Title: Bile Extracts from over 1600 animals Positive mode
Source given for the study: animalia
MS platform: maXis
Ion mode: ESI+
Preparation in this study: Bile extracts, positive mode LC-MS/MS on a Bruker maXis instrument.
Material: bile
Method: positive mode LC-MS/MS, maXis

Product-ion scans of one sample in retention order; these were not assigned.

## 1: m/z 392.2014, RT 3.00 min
96.0871 66
110.0541 67
121.0258 68
124.0736 72
136.0615 88
147.1109 65
148.0736 67
149.0229 817
161.0580 73
166.0862 118
183.1527 90
184.0813 75
186.9978 68
206.0855 85
228.1440 76
246.1425 76
254.2011 82
257.1162 80
279.1999 73
292.1277 226
292.1543 225
293.1332 67
316.1202 80
329.1325 76
362.1283 75
374.2329 74
390.2044 113
392.2028 999

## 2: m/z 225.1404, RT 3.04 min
107.0869 355
108.0791 746
121.0957 345
125.0113 308
126.0893 999
134.0894 447
145.0567 404
146.0975 321
152.0686 515
156.0365 250
160.0731 290
160.1301 253
166.0899 589
171.1007 290
174.0259 256
178.0303 256
179.0924 349
180.0971 287
182.0627 262
191.1060 389
192.1028 293
200.1286 256
201.1384 542
205.0977 539
210.0609 293
214.0289 268
215.1290 250
215.1561 490

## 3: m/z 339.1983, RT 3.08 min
108.0699 34
119.0480 38
126.0872 83
136.0835 143
138.0852 32
148.1071 40
153.0265 31
154.0226 33
157.0540 43
163.0821 96
176.1095 45
181.0955 43
182.0482 71
182.0902 999
183.0993 107
192.1101 34
207.1462 38
211.1159 56
220.1398 32
234.1126 56
237.0430 37
248.1009 31
256.0584 32
263.1820 64
267.0801 47
279.0660 59
322.1660 41
327.0796 34

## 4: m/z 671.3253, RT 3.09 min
126.0902 68
156.0519 50
164.0666 87
182.0804 153
183.0338 49
185.1657 66
204.0530 85
211.1237 56
215.1042 80
216.0971 68
229.1024 59
233.1310 55
269.1598 47
279.1160 59
289.1174 65
299.0593 52
319.1169 57
345.1433 95
347.0903 75
347.1573 999
348.1586 255
349.1595 66
363.1855 50
429.1942 53
451.2085 53
476.1772 51
583.2087 47
654.3176 48

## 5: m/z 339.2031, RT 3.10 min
107.0554 72
109.0401 57
136.0473 60
136.0842 374
138.0945 90
153.0318 117
158.0539 67
163.0712 58
163.0845 70
169.0935 62
177.1091 55
178.1261 56
181.0929 110
182.0901 999
183.0939 233
207.0938 60
211.1120 88
220.0849 55
241.0238 66
247.1570 60
255.0673 58
255.0912 64
261.1688 57
263.1761 55
278.1934 53
279.0749 53
298.1367 55
339.2013 74

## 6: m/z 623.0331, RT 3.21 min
125.9896 46
247.9302 38
269.9356 61
287.9479 54
289.9431 98
290.9310 56
291.9344 68
329.9620 44
331.9515 145
333.9441 54
351.9572 79
352.9452 51
353.9568 51
354.9369 38
373.9657 51
393.9682 253
395.9680 40
413.9760 154
415.9710 167
455.9859 239
457.9809 102
475.9925 261
477.9864 419
478.9807 56
540.0046 999
541.0061 153
558.0170 372
623.0320 825

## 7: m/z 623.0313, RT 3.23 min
125.9886 49
267.9403 43
269.9365 50
287.9460 44
289.9388 82
290.9271 44
291.9341 58
331.9536 130
351.9591 107
353.9445 36
373.9608 45
393.9687 228
395.9589 36
411.9818 37
413.9757 164
415.9739 146
416.9604 42
455.9849 222
457.9824 73
475.9948 221
477.9873 331
478.9735 59
539.9085 45
540.0065 999
541.0063 113
558.0192 325
559.0233 44
623.0301 893

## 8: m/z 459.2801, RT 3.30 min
120.0772 84
124.0647 56
143.0745 51
154.0562 51
155.0799 55
170.0804 276
171.1053 50
173.0739 50
188.0882 158
189.0829 88
191.0970 75
211.1032 60
213.0899 53
217.1107 82
232.1357 66
251.1040 53
254.1093 56
254.1885 175
255.1954 51
271.2055 92
272.2015 999
273.1578 51
273.2009 218
350.1213 49
379.1586 53
442.1674 58
457.2202 54
459.2840 199

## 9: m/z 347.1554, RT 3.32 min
100.0692 55
107.0452 37
109.0559 37
137.0755 67
148.0764 135
165.0769 78
178.0736 36
200.0714 38
200.1257 42
204.0619 812
205.0668 147
206.0726 39
222.0707 39
228.0608 37
229.0619 43
242.1291 49
248.0792 47
251.1768 43
254.1054 48
256.0490 109
260.0354 82
263.1170 37
272.1286 44
313.1353 37
330.1640 51
331.2201 45
336.0734 37
347.1534 999

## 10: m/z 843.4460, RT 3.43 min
157.0949 44
159.0708 33
167.0801 40
185.0890 164
231.0595 41
238.1149 67
256.0967 36
256.1295 150
290.1659 72
298.1659 34
344.1423 343
345.1467 59
369.2130 52
387.2220 999
388.2254 140
389.2225 53
413.2074 40
429.2005 50
429.2338 85
441.1885 51
457.1961 36
457.2340 54
500.3055 40
554.2846 36
597.2640 34
641.3120 35
712.3627 47
843.4501 238

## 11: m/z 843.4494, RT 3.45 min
157.1024 61
159.0730 42
167.0821 61
183.1408 34
185.0893 194
201.1251 45
203.1426 35
229.1191 96
238.1158 109
256.1287 116
290.1732 55
326.1333 43
344.1411 542
345.1245 66
345.1518 66
369.2089 74
387.2186 999
388.2248 191
389.2251 84
429.2374 104
430.2394 44
441.2054 62
457.2283 61
484.2139 40
526.2762 40
581.2559 40
599.2552 41
712.3584 63

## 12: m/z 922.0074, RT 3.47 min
120.0791 89
185.0959 56
207.0759 43
254.1034 48
257.1591 67
291.1753 60
311.1908 40
324.0744 40
358.1936 41
394.2012 60
429.1160 40
457.1470 40
469.2301 40
502.2981 55
511.2241 40
526.2261 42
529.2033 45
545.9645 41
566.2642 73
572.1349 41
595.2649 43
697.2842 43
731.1740 42
789.9400 40
818.4727 40
846.6577 44
879.6652 40
922.0032 999

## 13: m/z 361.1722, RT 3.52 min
136.0346 46
136.0615 63
147.0434 57
148.0682 114
148.1102 54
149.0468 47
158.1026 44
171.1217 44
204.0287 124
204.0624 999
205.0657 81
205.1271 41
206.0404 49
218.0468 47
219.0759 46
220.0501 41
220.0673 42
239.0718 52
239.1164 42
241.0983 44
274.0786 57
296.1201 43
296.2085 54
299.1749 76
300.1572 42
327.0880 43
327.1805 55
361.1728 633

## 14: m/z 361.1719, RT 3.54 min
129.0663 54
135.0711 71
135.1144 52
136.0562 47
137.0524 47
140.1022 82
148.0625 49
158.1063 61
171.1010 47
188.1240 49
203.9980 60
204.0616 961
205.0599 131
206.0395 93
207.1140 49
220.0499 52
235.1076 72
250.0720 50
254.1150 67
255.1093 52
256.1104 58
270.0684 49
326.3576 53
329.1472 59
334.0762 47
336.0878 52
346.1983 68
361.1696 999

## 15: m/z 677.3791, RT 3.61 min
121.0682 83
129.1009 149
136.0629 160
137.0828 69
141.0618 72
164.0704 560
165.0590 134
165.0746 190
182.0797 999
183.0849 148
185.1406 87
213.0834 69
215.1273 68
253.1535 69
308.1676 133
337.1555 79
361.1623 121
381.1478 71
395.1382 123
395.1761 72
398.1967 79
415.1863 73
459.2660 103
515.1743 69
645.3135 68
674.3560 101
675.2913 69
677.3881 79

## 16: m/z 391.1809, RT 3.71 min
95.0368 32
111.0222 36
121.0995 42
125.0942 40
147.1178 31
149.0209 308
149.1338 30
150.0253 53
152.0707 53
161.1372 46
164.0756 52
168.0741 31
178.0750 75
187.1122 50
205.9872 43
206.0411 999
207.0385 82
215.0679 46
221.0605 168
234.0250 34
234.0728 248
235.0826 42
244.1363 45
257.1080 42
300.1233 43
347.1244 52
363.1038 38
391.1834 429

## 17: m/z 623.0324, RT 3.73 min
247.9316 33
248.9783 50
269.9344 37
287.9448 55
289.9427 72
290.9269 58
291.9398 33
331.9523 120
333.9453 54
351.9592 116
353.9579 55
373.9652 49
391.9707 39
393.9701 201
395.9684 61
413.9773 153
415.9720 141
455.9837 209
475.9871 191
477.9883 460
478.9762 45
478.9995 51
539.8871 57
540.0057 999
541.0103 136
558.0168 395
559.0124 35
623.0323 969

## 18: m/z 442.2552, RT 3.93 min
169.0960 270
175.1050 224
201.1317 265
209.1339 267
215.1406 239
223.1076 331
227.1395 584
235.1435 260
239.1428 254
241.1233 403
245.1500 249
253.1540 265
261.1691 225
277.1565 265
289.1930 287
321.2164 261
331.2022 999
332.2080 355
333.2187 507
334.2285 219
349.2174 889
350.2112 272
351.2282 990
352.2365 234
367.2266 392
369.2343 515
426.2644 226
442.2603 225

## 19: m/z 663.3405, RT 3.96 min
109.1022 73
136.0675 81
159.1125 70
175.1404 106
176.1615 80
177.1622 59
187.1501 59
203.1391 157
219.1373 111
243.1855 69
257.1901 60
265.1411 185
277.1358 69
403.1846 73
423.2891 138
441.2933 65
451.2727 88
465.1628 62
469.2965 206
470.3005 122
487.2331 140
487.3031 999
488.2443 70
488.3066 383
615.2394 77
660.4069 100
661.3275 79
661.3721 79

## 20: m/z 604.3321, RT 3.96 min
120.0549 82
120.0781 482
122.0919 83
143.0868 92
145.1011 83
147.0992 67
149.1311 73
187.1484 71
191.1414 80
201.0923 137
215.1374 999
219.1350 69
238.1740 68
251.1671 78
256.1501 68
259.0937 218
277.1098 82
296.0992 69
304.1678 93
314.1886 90
328.1778 87
363.1903 92
429.2945 95
469.3040 67
485.2921 100
498.2351 91
507.2656 103
526.2726 67

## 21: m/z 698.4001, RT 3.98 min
118.0891 30
120.0801 36
129.1041 28
141.0933 29
166.0867 28
169.0992 28
186.0901 24
187.1228 23
193.0793 28
238.1160 28
253.1951 24
275.1342 23
331.2042 24
354.1392 24
362.1494 29
397.2550 25
398.2601 27
473.2945 31
504.2319 25
520.3453 45
521.3588 25
522.3686 999
523.3715 374
524.3265 47
524.3825 96
525.3191 26
646.3692 23
698.4026 882

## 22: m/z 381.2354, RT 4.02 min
97.0488 50
110.0936 44
120.0736 52
125.0850 62
138.0509 56
138.0922 175
148.0697 64
155.0889 45
156.1013 999
157.0771 54
157.1022 63
164.0736 66
166.0862 98
178.0763 45
184.0957 134
185.0929 75
196.0879 83
197.1345 51
198.1407 75
199.1505 48
208.9836 47
226.1376 46
239.1453 53
289.1443 99
293.2280 44
363.2626 67
379.1700 54
379.2452 51

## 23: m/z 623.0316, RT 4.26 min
125.9890 49
269.9382 43
287.9496 40
289.9417 55
290.9301 47
291.9364 53
329.9568 57
331.9529 137
333.9445 53
349.9627 46
351.9595 90
353.9550 55
373.9641 80
393.9689 219
395.9679 56
411.9780 41
413.9751 140
415.9684 152
455.9860 219
457.9758 69
475.9905 273
477.9880 460
478.9719 63
540.0035 986
541.0027 124
558.0162 350
559.0156 46
623.0300 999

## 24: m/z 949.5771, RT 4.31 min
335.2343 48
336.2362 14
410.2691 27
411.2642 17
428.2789 23
429.2716 16
446.2882 112
447.2928 46
464.3006 42
465.3029 25
484.2683 17
486.2807 999
487.2843 298
488.2896 55
949.5787 14

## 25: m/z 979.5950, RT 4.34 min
208.0664 79
328.1912 57
335.2349 321
336.2355 110
337.2476 223
338.2592 75
410.2608 242
411.2604 73
428.2815 247
429.2822 105
430.2827 108
444.2784 58
446.2889 596
447.2867 202
448.2976 84
462.2638 999
463.2606 282
464.2825 350
465.2990 99
480.2775 342
481.2731 120
486.2833 325
487.2830 160
498.2803 160
516.2706 81
516.3051 65
517.3118 67
518.2745 77

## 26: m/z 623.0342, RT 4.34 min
125.9895 51
269.9368 62
289.9417 75
319.2385 47
331.9546 117
333.9465 47
337.2529 192
338.2529 44
351.9640 97
353.9551 73
355.2595 113
391.9729 48
393.9686 225
412.2849 83
413.9751 148
415.9714 165
416.9662 48
430.2940 250
431.2988 57
455.9875 158
457.9819 65
475.9896 177
477.9889 445
478.9818 45
540.0068 999
541.0079 122
558.0165 285
623.0331 934

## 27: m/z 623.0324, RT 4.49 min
125.9891 53
203.1445 39
219.1352 46
269.9380 37
274.9314 36
287.9449 40
289.9438 54
290.9273 40
291.9361 39
331.9499 96
333.9467 47
351.9600 80
353.9532 56
373.9629 67
393.9674 222
395.9677 44
413.9777 133
415.9684 98
445.3360 40
455.9856 191
457.9829 70
475.9858 179
477.9877 330
478.9878 58
540.0042 967
541.0099 105
558.0158 344
623.0325 999

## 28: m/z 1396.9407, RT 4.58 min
337.2557 13
412.2829 158
413.2883 37
414.2961 32
415.3031 12
430.2924 324
431.2979 94
432.3047 30
448.3045 280
449.3048 91
450.3078 19
466.3138 999
467.3156 272
468.3193 46
488.2981 85
489.3057 20
505.3241 65
506.3338 15
899.6461 12
931.4798 14
931.6279 194
932.6293 127
933.6360 37
953.6077 23
954.6083 12
969.5795 19
970.5845 15
970.6260 17

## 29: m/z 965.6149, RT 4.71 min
158.0821 56
227.1387 42
319.2366 45
337.2522 206
338.2520 73
412.2825 999
413.2863 296
414.2994 180
415.3048 76
430.2934 689
431.2937 209
432.2836 40
432.3178 50
446.2899 57
448.3059 274
449.3092 78
464.2817 495
465.2814 113
466.3195 266
467.3202 60
468.2719 72
482.2863 52
486.2740 41
488.2969 73
500.3079 40
501.2799 41
504.2804 53
522.2766 61

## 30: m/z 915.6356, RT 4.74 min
337.2505 52
338.2550 16
355.2623 46
356.2652 13
412.2830 99
413.2862 32
430.2931 392
431.2968 142
432.2987 23
448.3033 420
449.3064 157
450.3094 30
465.3302 36
466.3240 20
470.2855 999
471.2893 230
472.2908 27
895.5999 10
